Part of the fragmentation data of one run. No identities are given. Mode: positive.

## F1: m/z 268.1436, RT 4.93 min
Peak: 80.947 / 31, Peak: 119.084 / 33, Peak: 124.996 / 27, Peak: 139.051 / 31, Peak: 145.018 / 35, Peak: 161.064 / 68, Peak: 163.025 / 47, Peak: 171.137 / 206, Peak: 172.143 / 51, Peak: 175.075 / 29, Peak: 189.046 / 64, Peak: 196.085 / 53, Peak: 205.092 / 122, Peak: 207.055 / 81, Peak: 231.041 / 25, Peak: 233.068 / 53, Peak: 251.081 / 108, Peak: 268.144 / 999

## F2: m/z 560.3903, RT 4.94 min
Peak: 89.060 / 43, Peak: 133.086 / 62, Peak: 171.138 / 999, Peak: 172.141 / 109, Peak: 177.111 / 27, Peak: 303.217 / 22, Peak: 541.358 / 244, Peak: 542.361 / 68, Peak: 558.385 / 550, Peak: 560.390 / 29

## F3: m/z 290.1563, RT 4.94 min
Peak: 139.053 / 68, Peak: 145.019 / 57, Peak: 152.060 / 59, Peak: 161.063 / 88, Peak: 163.027 / 56, Peak: 171.136 / 205, Peak: 174.073 / 120, Peak: 189.046 / 50, Peak: 196.084 / 49, Peak: 207.049 / 140, Peak: 218.100 / 65, Peak: 227.102 / 103, Peak: 233.070 / 75, Peak: 242.246 / 153, Peak: 251.079 / 109, Peak: 277.096 / 130, Peak: 288.252 / 111, Peak: 290.156 / 999

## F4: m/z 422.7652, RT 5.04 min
Peak: 80.056 / 25, Peak: 89.060 / 101, Peak: 127.113 / 136, Peak: 133.086 / 60, Peak: 144.078 / 27, Peak: 171.137 / 999, Peak: 172.141 / 95, Peak: 174.076 / 29, Peak: 177.114 / 82, Peak: 189.044 / 24, Peak: 196.087 / 70, Peak: 254.146 / 42, Peak: 277.097 / 24, Peak: 352.025 / 26, Peak: 391.136 / 31, Peak: 409.151 / 43, Peak: 410.151 / 25, Peak: 414.260 / 33

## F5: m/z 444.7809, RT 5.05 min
Peak: 87.043 / 27, Peak: 89.060 / 169, Peak: 127.110 / 80, Peak: 133.085 / 145, Peak: 166.090 / 54, Peak: 171.137 / 999, Peak: 172.139 / 94, Peak: 175.080 / 36, Peak: 177.116 / 37, Peak: 188.102 / 32, Peak: 210.115 / 42, Peak: 219.123 / 32, Peak: 232.139 / 35, Peak: 312.176 / 35, Peak: 399.200 / 26, Peak: 429.108 / 28, Peak: 436.261 / 36, Peak: 436.784 / 26

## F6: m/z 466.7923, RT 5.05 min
Peak: 89.057 / 56, Peak: 102.063 / 45, Peak: 127.109 / 49, Peak: 128.111 / 36, Peak: 131.071 / 36, Peak: 133.083 / 104, Peak: 155.095 / 30, Peak: 171.138 / 999, Peak: 172.142 / 107, Peak: 177.112 / 53, Peak: 188.104 / 43, Peak: 265.172 / 45, Peak: 347.185 / 50, Peak: 353.210 / 30, Peak: 373.129 / 30, Peak: 391.151 / 39, Peak: 414.131 / 32, Peak: 458.278 / 40

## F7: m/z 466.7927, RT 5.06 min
Peak: 89.059 / 131, Peak: 95.086 / 48, Peak: 127.109 / 127, Peak: 133.088 / 169, Peak: 171.112 / 65, Peak: 171.138 / 999, Peak: 172.138 / 93, Peak: 177.114 / 80, Peak: 229.146 / 79, Peak: 336.022 / 49, Peak: 355.129 / 92, Peak: 391.145 / 69, Peak: 393.149 / 67, Peak: 407.203 / 130, Peak: 409.154 / 142, Peak: 411.156 / 52, Peak: 414.158 / 105, Peak: 437.182 / 51

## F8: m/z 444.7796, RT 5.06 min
Peak: 89.060 / 149, Peak: 90.065 / 38, Peak: 127.113 / 108, Peak: 133.083 / 72, Peak: 166.091 / 70, Peak: 171.137 / 999, Peak: 177.114 / 96, Peak: 186.071 / 44, Peak: 221.134 / 38, Peak: 223.091 / 47, Peak: 232.132 / 45, Peak: 265.177 / 41, Peak: 339.215 / 55, Peak: 391.140 / 46, Peak: 397.242 / 47, Peak: 429.109 / 64, Peak: 433.780 / 41, Peak: 436.270 / 55

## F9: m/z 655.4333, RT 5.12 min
Peak: 98.984 / 277, Peak: 133.089 / 70, Peak: 145.098 / 69, Peak: 147.113 / 96, Peak: 171.116 / 87, Peak: 171.137 / 75, Peak: 325.252 / 539, Peak: 326.251 / 118, Peak: 343.130 / 119, Peak: 353.246 / 168, Peak: 357.146 / 159, Peak: 371.257 / 999, Peak: 372.264 / 385, Peak: 389.270 / 803, Peak: 390.273 / 193, Peak: 652.390 / 107, Peak: 653.277 / 168, Peak: 655.429 / 383

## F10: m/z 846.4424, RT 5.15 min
Peak: 119.085 / 484, Peak: 135.080 / 374, Peak: 143.084 / 31, Peak: 147.067 / 45, Peak: 281.138 / 192, Peak: 282.142 / 57, Peak: 415.215 / 999, Peak: 416.217 / 227, Peak: 432.240 / 440, Peak: 433.238 / 96, Peak: 437.198 / 219, Peak: 438.201 / 32, Peak: 486.271 / 35, Peak: 544.243 / 44, Peak: 623.333 / 32, Peak: 763.533 / 40, Peak: 843.366 / 46, Peak: 843.504 / 52

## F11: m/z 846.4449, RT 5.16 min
Peak: 119.085 / 678, Peak: 129.054 / 60, Peak: 135.079 / 268, Peak: 136.085 / 64, Peak: 281.137 / 167, Peak: 397.205 / 65, Peak: 403.282 / 42, Peak: 415.210 / 999, Peak: 416.213 / 353, Peak: 417.207 / 47, Peak: 432.239 / 451, Peak: 433.188 / 47, Peak: 433.238 / 117, Peak: 437.196 / 275, Peak: 600.635 / 50, Peak: 673.800 / 44, Peak: 722.428 / 47, Peak: 843.384 / 54

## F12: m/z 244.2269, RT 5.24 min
Peak: 81.068 / 33, Peak: 85.102 / 52, Peak: 86.061 / 39, Peak: 124.087 / 27, Peak: 182.128 / 25, Peak: 183.937 / 24, Peak: 184.206 / 94, Peak: 185.109 / 39, Peak: 195.036 / 39, Peak: 202.219 / 930, Peak: 203.219 / 169, Peak: 220.010 / 27, Peak: 226.214 / 72, Peak: 242.280 / 25, Peak: 244.229 / 999

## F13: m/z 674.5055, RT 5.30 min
Peak: 157.084 / 227, Peak: 197.154 / 344, Peak: 233.174 / 383, Peak: 241.183 / 292, Peak: 349.180 / 221, Peak: 349.238 / 240, Peak: 357.145 / 597, Peak: 359.152 / 733, Peak: 376.161 / 214, Peak: 507.255 / 234, Peak: 561.018 / 221, Peak: 562.832 / 208, Peak: 619.146 / 208, Peak: 635.223 / 214, Peak: 657.489 / 240, Peak: 671.379 / 260, Peak: 672.462 / 272, Peak: 674.513 / 999

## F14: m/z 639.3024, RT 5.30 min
Peak: 89.057 / 163, Peak: 131.087 / 168, Peak: 171.115 / 139, Peak: 199.149 / 863, Peak: 257.189 / 281, Peak: 259.173 / 304, Peak: 319.196 / 148, Peak: 323.256 / 165, Peak: 331.200 / 177, Peak: 339.252 / 299, Peak: 399.221 / 234, Peak: 521.222 / 136, Peak: 559.276 / 508, Peak: 560.275 / 163, Peak: 579.270 / 222, Peak: 581.255 / 564, Peak: 637.279 / 242, Peak: 639.308 / 999

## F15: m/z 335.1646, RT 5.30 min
Peak: 87.046 / 85, Peak: 121.066 / 116, Peak: 127.146 / 95, Peak: 137.133 / 63, Peak: 181.063 / 55, Peak: 194.080 / 69, Peak: 211.047 / 66, Peak: 224.129 / 66, Peak: 226.216 / 74, Peak: 227.197 / 66, Peak: 235.115 / 55, Peak: 239.184 / 58, Peak: 244.926 / 111, Peak: 247.176 / 58, Peak: 255.148 / 58, Peak: 293.015 / 71, Peak: 335.161 / 999

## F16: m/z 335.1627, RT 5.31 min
Peak: 87.046 / 196, Peak: 91.054 / 85, Peak: 123.118 / 48, Peak: 153.004 / 61, Peak: 155.982 / 66, Peak: 163.113 / 74, Peak: 181.085 / 53, Peak: 207.112 / 93, Peak: 231.117 / 66, Peak: 233.066 / 53, Peak: 257.180 / 61, Peak: 257.225 / 106, Peak: 269.187 / 58, Peak: 285.263 / 74, Peak: 289.210 / 72, Peak: 315.231 / 56, Peak: 317.199 / 64, Peak: 335.165 / 999

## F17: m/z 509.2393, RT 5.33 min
Peak: 185.135 / 76, Peak: 247.121 / 94, Peak: 249.181 / 131, Peak: 270.214 / 73, Peak: 279.139 / 71, Peak: 319.254 / 80, Peak: 323.259 / 76, Peak: 329.162 / 149, Peak: 389.198 / 87, Peak: 405.176 / 76, Peak: 442.543 / 115, Peak: 449.210 / 135, Peak: 450.236 / 119, Peak: 489.763 / 87, Peak: 490.296 / 78, Peak: 507.293 / 137, Peak: 507.601 / 85, Peak: 509.239 / 999

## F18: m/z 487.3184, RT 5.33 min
Peak: 95.085 / 113, Peak: 117.069 / 122, Peak: 146.094 / 119, Peak: 163.024 / 116, Peak: 173.141 / 130, Peak: 176.151 / 165, Peak: 215.179 / 119, Peak: 247.163 / 139, Peak: 351.213 / 194, Peak: 353.234 / 182, Peak: 413.238 / 125, Peak: 419.182 / 275, Peak: 435.167 / 116, Peak: 437.186 / 142, Peak: 442.209 / 156, Peak: 444.145 / 116, Peak: 485.311 / 249, Peak: 487.323 / 999

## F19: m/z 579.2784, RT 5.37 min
Peak: 132.092 / 108, Peak: 133.083 / 89, Peak: 145.097 / 91, Peak: 159.091 / 144, Peak: 163.113 / 136, Peak: 231.174 / 86, Peak: 267.192 / 113, Peak: 320.224 / 91, Peak: 323.165 / 86, Peak: 325.669 / 94, Peak: 399.209 / 127, Peak: 432.291 / 91, Peak: 441.237 / 89, Peak: 459.242 / 102, Peak: 460.240 / 227, Peak: 521.267 / 119, Peak: 534.799 / 125, Peak: 579.281 / 999

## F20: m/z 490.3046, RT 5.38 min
Peak: 175.149 / 999, Peak: 176.152 / 197, Peak: 183.118 / 153, Peak: 187.149 / 147, Peak: 233.192 / 380, Peak: 235.173 / 250, Peak: 293.209 / 219, Peak: 353.233 / 286, Peak: 354.231 / 166, Peak: 401.161 / 150, Peak: 413.253 / 716, Peak: 414.252 / 147, Peak: 419.180 / 697, Peak: 426.141 / 239, Peak: 427.144 / 175, Peak: 442.196 / 336, Peak: 444.149 / 383, Peak: 487.327 / 183

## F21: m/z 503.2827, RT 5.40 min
Peak: 154.170 / 47, Peak: 171.135 / 56, Peak: 187.148 / 75, Peak: 206.159 / 57, Peak: 307.188 / 93, Peak: 323.216 / 82, Peak: 364.190 / 47, Peak: 397.127 / 51, Peak: 415.158 / 52, Peak: 427.198 / 53, Peak: 427.239 / 93, Peak: 447.055 / 47, Peak: 458.165 / 48, Peak: 500.290 / 53, Peak: 500.340 / 114, Peak: 501.236 / 44, Peak: 501.309 / 99, Peak: 503.282 / 999

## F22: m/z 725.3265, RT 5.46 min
Peak: 143.084 / 213, Peak: 145.100 / 120, Peak: 157.099 / 128, Peak: 171.117 / 226, Peak: 197.046 / 110, Peak: 197.132 / 183, Peak: 213.060 / 118, Peak: 225.165 / 266, Peak: 227.169 / 123, Peak: 283.208 / 201, Peak: 285.191 / 233, Peak: 345.214 / 163, Peak: 646.307 / 123, Peak: 665.329 / 269, Peak: 667.310 / 334, Peak: 723.346 / 171, Peak: 723.441 / 168, Peak: 725.336 / 999

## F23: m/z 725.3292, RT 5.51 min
Peak: 89.059 / 193, Peak: 169.104 / 166, Peak: 199.146 / 166, Peak: 243.173 / 193, Peak: 323.258 / 169, Peak: 343.223 / 124, Peak: 350.195 / 136, Peak: 396.126 / 130, Peak: 425.245 / 124, Peak: 485.239 / 217, Peak: 546.282 / 151, Peak: 605.294 / 281, Peak: 665.311 / 269, Peak: 667.277 / 202, Peak: 703.300 / 136, Peak: 703.322 / 166, Peak: 704.318 / 181, Peak: 725.333 / 999

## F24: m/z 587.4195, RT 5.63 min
Peak: 89.060 / 50, Peak: 133.085 / 40, Peak: 177.113 / 28, Peak: 199.169 / 999, Peak: 200.173 / 133, Peak: 569.389 / 167, Peak: 570.391 / 52, Peak: 587.419 / 145

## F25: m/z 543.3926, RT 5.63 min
Peak: 89.060 / 51, Peak: 133.084 / 33, Peak: 177.112 / 21, Peak: 199.169 / 999, Peak: 200.173 / 116, Peak: 525.363 / 168, Peak: 526.370 / 51, Peak: 543.392 / 88

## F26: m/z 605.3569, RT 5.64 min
Peak: 124.079 / 16, Peak: 133.107 / 13, Peak: 163.036 / 18, Peak: 173.057 / 17, Peak: 175.099 / 15, Peak: 193.047 / 13, Peak: 199.173 / 16, Peak: 200.172 / 17, Peak: 227.201 / 27, Peak: 321.224 / 14, Peak: 399.113 / 21, Peak: 433.206 / 16, Peak: 498.909 / 13, Peak: 547.348 / 50, Peak: 548.328 / 16, Peak: 597.256 / 16, Peak: 602.400 / 23, Peak: 605.350 / 999

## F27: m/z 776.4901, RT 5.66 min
Peak: 89.061 / 110, Peak: 183.120 / 157, Peak: 193.114 / 147, Peak: 199.170 / 999, Peak: 200.166 / 200, Peak: 372.167 / 115, Peak: 383.156 / 180, Peak: 401.170 / 361, Peak: 419.179 / 350, Peak: 437.180 / 129, Peak: 438.185 / 104, Peak: 611.378 / 110, Peak: 723.451 / 186, Peak: 727.358 / 226, Peak: 729.370 / 124, Peak: 745.394 / 108, Peak: 759.474 / 122, Peak: 773.470 / 230

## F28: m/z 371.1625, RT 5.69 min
Peak: 95.084 / 36, Peak: 110.075 / 29, Peak: 143.088 / 43, Peak: 147.088 / 37, Peak: 147.117 / 43, Peak: 149.094 / 31, Peak: 151.079 / 34, Peak: 173.082 / 45, Peak: 189.164 / 29, Peak: 195.096 / 37, Peak: 208.905 / 31, Peak: 230.102 / 49, Peak: 258.131 / 32, Peak: 267.934 / 33, Peak: 328.207 / 45, Peak: 346.232 / 33, Peak: 369.195 / 32, Peak: 371.163 / 999

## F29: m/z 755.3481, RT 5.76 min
Peak: 151.073 / 63, Peak: 187.149 / 86, Peak: 211.142 / 65, Peak: 313.218 / 115, Peak: 455.241 / 152, Peak: 513.282 / 114, Peak: 515.252 / 108, Peak: 515.285 / 128, Peak: 635.299 / 86, Peak: 636.312 / 92, Peak: 664.441 / 67, Peak: 693.360 / 201, Peak: 694.350 / 114, Peak: 695.326 / 225, Peak: 714.331 / 78, Peak: 753.368 / 598, Peak: 753.436 / 118, Peak: 755.351 / 999

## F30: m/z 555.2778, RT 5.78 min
Peak: 109.100 / 104, Peak: 121.100 / 90, Peak: 124.076 / 93, Peak: 133.101 / 207, Peak: 166.087 / 90, Peak: 177.132 / 74, Peak: 187.101 / 77, Peak: 209.009 / 77, Peak: 213.167 / 104, Peak: 281.244 / 173, Peak: 433.257 / 104, Peak: 435.232 / 213, Peak: 509.172 / 80, Peak: 512.841 / 85, Peak: 513.827 / 82, Peak: 553.299 / 80, Peak: 553.347 / 194, Peak: 555.271 / 999

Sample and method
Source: Homo sapiens
Acquired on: maXis impact HD
Sample: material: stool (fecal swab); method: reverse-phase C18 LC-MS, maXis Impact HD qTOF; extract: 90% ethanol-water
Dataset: American Gut Phase 1 - Metabolomics
